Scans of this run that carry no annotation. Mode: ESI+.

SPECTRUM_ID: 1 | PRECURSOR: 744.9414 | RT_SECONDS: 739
463.1030   999
725.6089   565
464.0097   549
726.4929   462
725.2650   339
467.0192   314
512.0942   292
435.0220   276
727.3398   265
451.2897   251
728.5015   250
256.9325   245
727.5695   221
623.3880   214
//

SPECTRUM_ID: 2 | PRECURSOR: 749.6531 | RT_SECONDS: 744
667.2544   999
668.0385   848
588.4072   817
577.2094   794
730.5409   722
731.3417   635
465.9941   633
493.0296   629
603.3373   579
583.4282   574
582.1782   572
383.8349   563
472.7408   548
709.4266   531
//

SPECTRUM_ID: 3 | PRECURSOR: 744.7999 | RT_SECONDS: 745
726.3864   999
564.2659   855
463.1047   689
699.4498   532
725.3895   531
727.3159   337
711.5255   259
565.3206   241
546.3148   227
325.1007   212
589.1754   211
565.0012   208
582.3993   200
728.4271   186
//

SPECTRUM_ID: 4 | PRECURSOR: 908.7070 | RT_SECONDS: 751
496.2004   999
478.2175   309
497.1941   216
479.2365   91
//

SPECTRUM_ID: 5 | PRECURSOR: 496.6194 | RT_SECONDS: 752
478.1775   999
479.1552   333
480.1702   132
236.0071   76
//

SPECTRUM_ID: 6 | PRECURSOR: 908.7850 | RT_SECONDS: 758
496.1913   999
498.2150   897
480.1964   312
497.2033   254
478.2054   225
449.0876   101
499.1745   76
479.1967   67
451.1177   49
481.0935   30
//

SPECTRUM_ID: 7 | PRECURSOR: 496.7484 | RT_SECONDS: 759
480.2039   999
478.1939   869
236.0295   254
479.1683   244
//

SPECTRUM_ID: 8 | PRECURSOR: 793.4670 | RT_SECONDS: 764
773.5561   999
774.5294   354
755.5436   88
757.5613   80
775.4563   60
734.5730   55
707.5732   53
774.1335   46
703.2650   45
709.4052   43
692.5372   40
704.4161   39
511.2079   39
759.4002   38
//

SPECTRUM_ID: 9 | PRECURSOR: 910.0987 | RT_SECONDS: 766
498.2068   999
480.2231   410
499.1712   100
496.2294   36
//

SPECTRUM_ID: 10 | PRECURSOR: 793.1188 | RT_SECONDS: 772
381.0990   999
773.5048   186
382.1973   173
707.4191   165
775.4549   143
791.4938   119
776.6021   104
433.1053   87
774.4471   83
383.0522   61
513.1959   55
704.4464   48
497.1104   48
707.6481   44
//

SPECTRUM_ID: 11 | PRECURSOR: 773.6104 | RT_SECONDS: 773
681.3806   999
754.4698   709
755.4129   593
756.4103   412
682.4043   331
432.9808   320
699.4217   281
700.4107   237
701.3869   208
492.2597   149
683.4648   128
771.3985   120
495.1825   118
489.0163   116
//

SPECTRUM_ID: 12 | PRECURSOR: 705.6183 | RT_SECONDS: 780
526.2928   999
686.3658   888
669.2959   603
275.1672   583
661.3765   581
622.0290   575
544.3622   485
410.0700   405
362.8347   359
527.2900   358
544.1859   356
646.3081   314
687.2708   294
494.1160   269
//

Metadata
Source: Fungi
Acquired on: amaZon X
Preparation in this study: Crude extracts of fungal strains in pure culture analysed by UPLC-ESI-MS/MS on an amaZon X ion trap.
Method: UPLC-ESI-MS/MS, amaZon X
Material: crude extract of pure fungal culture
Setting: root endosphere isolate
Dataset: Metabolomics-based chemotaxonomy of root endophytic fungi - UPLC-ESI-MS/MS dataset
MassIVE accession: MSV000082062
